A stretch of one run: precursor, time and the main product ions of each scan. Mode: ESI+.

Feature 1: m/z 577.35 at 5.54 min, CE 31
246.29 205
253.00 359
265.28 221
359.54 212
379.93 206
453.80 234
476.49 330
516.68 491
520.42 352
529.61 249
531.28 317
544.41 999
545.73 312
558.25 913
559.43 799
560.55 478
561.89 269
577.68 415

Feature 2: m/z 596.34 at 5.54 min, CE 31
216.68 98
217.95 32
288.26 49
289.01 353
289.99 265
360.43 45
361.05 107
361.99 116
432.32 47
433.16 112
434.03 134
505.08 58
505.92 106
576.21 23
577.22 422
578.11 999

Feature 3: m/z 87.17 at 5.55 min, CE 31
55.14 999
57.13 102
69.16 491

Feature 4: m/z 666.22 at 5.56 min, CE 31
301.30 230
323.15 471
341.08 295
438.68 210
485.25 469
591.98 266
593.38 687
603.50 518
604.70 482
605.90 351
608.24 556
609.20 378
619.24 280
633.42 675
634.33 241
635.42 336
647.62 686
648.43 999

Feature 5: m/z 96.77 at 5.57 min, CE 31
69.14 999
79.20 161

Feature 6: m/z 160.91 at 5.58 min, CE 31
101.05 20
115.10 23
117.10 56
128.03 76
129.08 999
133.09 31
142.10 47
143.08 81
144.12 22

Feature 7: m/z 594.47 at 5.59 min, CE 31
215.83 44
216.77 122
288.86 777
359.61 31
360.26 44
360.99 225
431.68 25
432.93 248
503.93 24
504.96 170
543.51 25
561.41 236
562.48 85
576.32 257
577.09 999

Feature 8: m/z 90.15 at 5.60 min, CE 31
58.11 63
60.43 46
61.54 355
62.16 470
72.12 999
73.16 32
90.07 87

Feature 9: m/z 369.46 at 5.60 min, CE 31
135.17 565
147.13 515
149.14 309
161.14 727
175.15 467
189.24 651
203.28 504
215.28 481
217.28 263
219.11 213
229.20 330
233.30 658
243.23 999
247.21 200
257.23 573
259.28 577
273.23 368
287.30 496

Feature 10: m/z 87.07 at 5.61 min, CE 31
55.13 999
57.11 98
69.17 522
87.09 25

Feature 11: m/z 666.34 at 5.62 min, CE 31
216.27 84
216.99 82
287.74 35
288.91 999
360.21 88
360.98 269
369.29 211
431.29 27
431.91 27
432.93 414
503.80 38
504.96 321
575.76 28
576.58 68
577.21 96
648.47 305
649.14 886

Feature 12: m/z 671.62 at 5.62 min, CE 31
230.35 20
288.94 21
303.22 999
304.22 54
308.15 25
369.41 44
416.25 35
436.97 26
599.34 39
617.41 24
652.62 38
653.27 48
654.42 34

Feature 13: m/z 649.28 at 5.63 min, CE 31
321.24 334
341.69 385
387.26 292
410.39 256
509.65 271
535.49 267
570.27 461
588.63 292
589.28 656
591.23 300
603.85 277
616.92 537
617.70 291
629.79 334
630.63 357
631.41 404
647.56 999
649.20 663

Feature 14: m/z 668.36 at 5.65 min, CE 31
216.17 40
216.95 64
288.91 405
289.92 274
360.33 55
361.09 99
361.87 119
369.35 30
370.39 36
431.31 35
432.75 140
433.89 203
504.56 67
505.36 70
506.02 145
577.91 112
649.29 122
650.08 999

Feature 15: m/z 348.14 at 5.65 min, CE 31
223.00 713
263.27 162
275.26 141
277.27 192
289.09 141
291.20 254
297.31 236
298.40 149
299.26 173
305.16 181
315.15 337
316.31 188
319.26 197
321.19 276
329.14 723
330.35 369
331.09 999
343.14 180

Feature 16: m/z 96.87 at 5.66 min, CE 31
55.09 999
69.11 500
78.16 139

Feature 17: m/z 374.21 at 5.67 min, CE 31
217.19 216
243.20 155
289.07 171
295.28 189
299.28 167
313.13 703
327.16 184
331.35 141
337.24 190
341.14 999
342.16 386
343.14 453
345.09 299
347.31 132
355.17 524
356.29 416
357.19 900
358.04 148

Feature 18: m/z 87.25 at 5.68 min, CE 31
55.09 999
56.35 20
57.18 98
69.11 649

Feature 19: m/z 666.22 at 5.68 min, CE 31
288.92 249
319.33 376
320.31 330
401.15 344
521.94 183
581.34 292
588.23 197
604.70 351
605.50 265
609.20 292
619.05 233
619.80 219
633.57 696
634.44 373
635.66 227
647.60 982
648.82 999
665.92 422

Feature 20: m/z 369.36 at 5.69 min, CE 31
135.20 642
147.15 499
149.25 279
161.22 806
163.28 230
175.17 437
189.24 539
201.17 234
203.15 641
215.21 565
219.14 252
229.17 327
233.33 580
243.17 999
257.31 537
259.28 479
273.28 423
287.27 453

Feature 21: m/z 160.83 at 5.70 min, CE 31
114.11 21
117.09 70
119.10 34
128.17 116
129.10 999
133.19 27
142.11 34
143.06 105
144.12 28

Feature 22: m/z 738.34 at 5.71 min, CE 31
216.76 43
287.65 31
288.92 999
360.03 47
360.96 371
431.45 36
432.14 79
432.89 433
503.55 31
504.32 127
505.08 306
575.78 29
576.44 26
577.09 191
647.37 33
649.05 161
720.32 102
721.16 827

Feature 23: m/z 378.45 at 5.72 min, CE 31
145.06 179
180.82 99
215.90 36
216.80 320
224.19 47
225.13 116
261.15 75
288.95 331
294.24 33
332.86 32
345.72 47
346.60 134
347.30 153
349.17 32
350.67 32
359.14 80
360.46 317
361.10 999

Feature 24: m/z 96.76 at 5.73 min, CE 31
54.65 232
55.32 307
66.98 142
68.20 115
69.21 999
79.17 116

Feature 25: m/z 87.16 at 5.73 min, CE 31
55.06 999
57.11 121
69.09 580

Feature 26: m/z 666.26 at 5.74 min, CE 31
369.36 176
409.34 214
477.15 225
485.32 533
493.30 195
522.07 188
553.20 171
599.44 162
603.92 185
604.80 197
619.20 213
621.84 167
633.34 999
637.70 458
646.96 177
647.87 476
650.99 262
652.49 162

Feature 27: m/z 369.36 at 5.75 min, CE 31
135.15 562
147.11 509
149.12 337
161.18 701
175.19 402
189.21 632
203.18 577
215.26 439
217.17 238
219.25 244
229.21 341
233.30 619
243.20 999
257.29 545
259.22 598
273.30 357
287.26 559
313.42 229

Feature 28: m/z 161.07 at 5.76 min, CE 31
117.17 45
128.04 39
129.01 999
133.17 21
142.19 22
143.10 35

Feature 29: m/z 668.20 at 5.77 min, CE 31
216.26 31
217.22 25
233.40 30
288.98 147
290.01 87
360.70 50
369.32 800
370.41 999
432.52 34
433.46 62
504.78 35
505.62 33
506.27 30
531.24 34
578.04 38
635.26 45
649.31 43
650.09 371

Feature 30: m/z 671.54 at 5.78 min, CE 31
243.25 22
303.21 999
304.29 21
369.33 75
653.35 36

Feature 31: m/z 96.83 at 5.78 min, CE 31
55.22 999
68.14 208
69.23 576

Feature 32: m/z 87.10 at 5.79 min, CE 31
55.09 999
57.06 100
69.09 580
87.23 22

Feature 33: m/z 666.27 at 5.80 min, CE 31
288.97 500
369.49 469
383.02 482
409.23 337
433.04 348
485.29 399
505.30 421
604.68 280
605.40 741
621.50 292
633.47 999
634.44 423
637.17 331
646.49 366
647.56 691
648.35 326
649.19 939
652.96 327

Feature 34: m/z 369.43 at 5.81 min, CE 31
135.20 586
147.16 513
149.23 350
161.12 830
175.14 434
189.24 583
203.26 575
215.22 471
217.15 279
219.26 229
229.30 416
233.29 595
243.20 999
247.24 231
257.33 592
259.33 565
273.19 360
287.25 653

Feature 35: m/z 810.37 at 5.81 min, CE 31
289.00 999
360.37 99
361.00 289
432.36 301
433.08 351
504.64 358
505.38 120
551.21 66
552.14 98
576.77 359
647.95 82
648.94 235
720.11 69
720.93 120
749.40 86
751.00 72
791.65 52
792.97 969

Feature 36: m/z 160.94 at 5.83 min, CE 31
105.13 24
117.08 67
118.12 21
119.19 22
128.21 117
129.04 999
133.19 47
142.05 38
143.03 94
144.13 25

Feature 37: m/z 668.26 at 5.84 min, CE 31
257.12 21
288.48 23
289.16 27
289.92 31
321.38 89
322.27 22
369.31 714
370.29 999
433.87 29
649.47 32
650.16 141

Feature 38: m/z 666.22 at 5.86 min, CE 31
306.28 134
321.29 999
381.36 148
383.42 200
398.19 213
399.44 382
400.63 267
485.36 147
505.48 152
553.50 154
591.64 202
604.58 305
609.08 234
629.53 135
633.41 488
634.32 286
647.40 637
648.41 162

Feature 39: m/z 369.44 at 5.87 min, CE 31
135.20 568
147.13 494
149.14 298
161.14 839
175.23 329
189.15 524
203.22 561
215.21 423
217.13 268
219.19 194
229.33 325
233.19 552
243.22 999
247.19 246
257.30 593
259.20 579
273.23 357
287.27 494

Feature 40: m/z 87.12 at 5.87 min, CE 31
55.16 999
57.13 107
59.10 27
69.10 626

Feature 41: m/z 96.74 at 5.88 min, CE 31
55.05 579
79.11 495
89.17 999

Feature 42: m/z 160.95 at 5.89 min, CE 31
117.10 29
128.96 999
143.11 50

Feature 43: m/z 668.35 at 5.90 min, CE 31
243.13 32
259.17 22
288.79 84
289.96 57
360.91 27
361.93 28
369.31 776
370.41 999
433.71 65
505.97 23
578.25 21
607.06 29
635.44 22
649.38 51
650.19 229

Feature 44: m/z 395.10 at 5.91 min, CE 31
153.08 999
264.19 56
264.89 181

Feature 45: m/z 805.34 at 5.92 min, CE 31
350.85 222
409.61 217
442.50 245
522.77 244
593.36 226
663.79 224
675.14 285
704.78 266
731.73 260
742.81 347
743.65 321
744.57 248
770.21 236
771.57 386
773.56 278
785.38 451
786.75 999
787.65 273

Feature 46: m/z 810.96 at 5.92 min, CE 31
417.30 999

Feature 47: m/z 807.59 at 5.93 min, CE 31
413.31 904
433.42 651
525.03 647
551.37 250
653.11 349
655.19 999
656.45 660
715.17 252
731.69 368
745.05 310
747.88 338
758.34 254
761.69 244
776.39 599
788.28 917
790.79 344
795.90 266
805.89 457

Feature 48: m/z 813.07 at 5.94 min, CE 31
417.32 999
418.32 149

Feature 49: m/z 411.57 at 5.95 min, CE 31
147.14 276
211.10 152
213.23 569
283.26 195
285.21 166
298.96 199
320.93 325
323.64 142
324.97 141
340.89 227
366.23 377
366.91 519
369.04 336
381.23 285
382.81 446
385.07 272
393.27 999
411.23 210

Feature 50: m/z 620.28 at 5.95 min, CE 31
225.11 88
309.08 49
310.20 103
311.15 156
353.17 65
366.01 150
367.04 406
367.70 72
421.49 128
422.18 563
423.07 999
423.81 267
465.14 96
467.16 62
576.71 122
577.35 445
578.45 101
579.39 59

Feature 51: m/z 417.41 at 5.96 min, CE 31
145.14 22
175.05 73
236.14 21
253.79 49
305.21 999
306.20 138
372.05 22
398.94 34
417.26 23

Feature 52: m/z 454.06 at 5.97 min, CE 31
227.26 160
297.27 177
325.30 156
342.42 148
363.79 999
394.40 170
395.17 267
407.02 487
409.00 331
410.28 203
411.04 235
421.31 703
422.52 195
423.31 273
431.34 191
435.35 694
436.38 370
453.87 190

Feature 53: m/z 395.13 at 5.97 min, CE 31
153.08 999
264.04 36
264.83 203

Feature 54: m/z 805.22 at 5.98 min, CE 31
409.20 543
516.89 423
648.40 609
668.58 493
692.06 493
743.22 723
758.32 539
759.14 847
760.15 676
771.42 447
772.77 612
773.63 497
774.39 420
785.36 537
786.58 689
787.34 999
788.34 441
805.00 648

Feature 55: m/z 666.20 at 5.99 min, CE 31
506.26 132
507.17 999
508.21 230
509.27 78
510.60 80
567.23 66
604.85 140
619.01 222
621.09 69
621.98 74
622.81 199
633.08 81
633.85 184
634.62 67
636.75 71
646.79 104
647.69 188
648.46 172

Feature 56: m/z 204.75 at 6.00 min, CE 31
149.06 28
158.44 56
159.14 68
160.07 108
160.98 999
162.12 34
162.99 29
169.49 49
170.23 118
172.21 51
173.00 223
176.12 32
177.03 71
179.01 164
186.27 79
187.14 400
187.95 39
204.89 28

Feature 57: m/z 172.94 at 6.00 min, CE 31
141.08 999

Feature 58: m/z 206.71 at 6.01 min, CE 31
73.12 105
151.11 245
160.37 138
161.05 372
162.08 465
163.07 813
165.09 157
173.92 999
175.00 820
177.01 783
178.20 151
179.10 601
188.06 247
189.09 361
191.16 105
191.97 121
195.10 221
206.47 122

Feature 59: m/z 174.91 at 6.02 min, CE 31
143.01 999

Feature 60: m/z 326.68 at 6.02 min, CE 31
280.97 21
294.77 999
312.48 92

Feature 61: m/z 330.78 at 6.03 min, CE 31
298.07 409
298.81 999
315.71 42
316.58 91

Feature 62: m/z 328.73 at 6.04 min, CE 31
296.70 999
314.54 80

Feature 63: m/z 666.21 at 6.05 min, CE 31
339.33 386
507.04 833
552.80 380
581.38 468
585.47 380
587.58 538
603.77 387
609.34 431
619.02 926
621.06 690
623.07 578
633.09 717
633.92 743
634.74 800
636.83 562
647.44 972
648.32 613
649.33 999

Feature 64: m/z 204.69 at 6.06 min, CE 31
149.26 27
154.18 20
158.11 37
159.10 53
160.11 106
160.94 999
162.03 22
163.13 38
169.12 20
170.11 108
171.92 57
172.99 57
177.10 45
179.03 239
186.14 138
187.13 246

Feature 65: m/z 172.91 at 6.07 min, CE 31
141.10 999

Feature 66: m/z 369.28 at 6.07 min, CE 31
135.21 626
147.10 536
149.25 381
161.14 794
175.26 458
189.19 614
203.26 679
215.25 539
217.21 359
219.26 254
229.28 383
233.29 651
243.19 999
247.30 270
257.29 564
259.26 635
273.27 445
287.35 600

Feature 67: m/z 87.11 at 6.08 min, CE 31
55.07 999
57.06 88
69.16 498
87.13 23

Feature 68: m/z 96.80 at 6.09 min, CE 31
55.11 999
69.08 927
79.12 483

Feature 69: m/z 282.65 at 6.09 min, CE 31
153.07 270
223.07 160
236.05 167
237.07 349
238.22 97
239.11 203
247.18 95
249.99 593
251.04 639
252.08 118
253.05 200
255.20 128
264.09 306
265.06 999
265.97 159
266.91 111
267.92 87
268.87 132

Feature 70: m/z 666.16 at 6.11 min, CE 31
272.66 287
306.03 378
383.55 485
605.34 397
608.79 410
609.56 754
619.07 313
621.17 487
632.90 278
633.65 381
634.75 483
635.79 414
637.55 400
644.10 337
647.09 529
648.94 999
652.92 620
666.21 414

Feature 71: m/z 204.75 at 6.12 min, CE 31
60.12 21
109.08 21
145.24 25
154.21 23
158.02 59
159.01 81
160.10 97
161.04 999
162.09 34
169.12 54
170.12 78
171.90 174
172.98 40
176.27 40
177.10 37
179.04 214
186.05 366
187.08 411

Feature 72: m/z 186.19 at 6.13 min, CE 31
110.10 630
111.10 136
123.21 250
125.18 95
126.18 97
139.20 100
140.13 80
141.16 135
142.04 96
143.11 99
149.25 108
150.50 81
151.26 101
153.07 323
154.04 264
167.08 700
168.27 537
169.14 999

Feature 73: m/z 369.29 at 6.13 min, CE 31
135.10 516
147.11 520
149.11 399
161.19 720
175.24 372
189.18 510
203.25 621
215.28 486
217.19 262
219.23 235
229.23 320
233.22 720
243.23 999
247.33 224
257.27 554
259.23 620
273.23 388
287.26 529

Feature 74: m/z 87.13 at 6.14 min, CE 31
55.06 999
57.11 100
69.08 602
87.14 32

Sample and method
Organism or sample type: Rattus norvegicus
Mass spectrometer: Thermo Q Exactive Orbitrap
Material: brain tissue
Method: positive mode, reversed phase C18-PFP
This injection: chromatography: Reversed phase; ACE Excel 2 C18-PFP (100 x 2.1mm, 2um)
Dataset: Cocaine administration and withdrawal
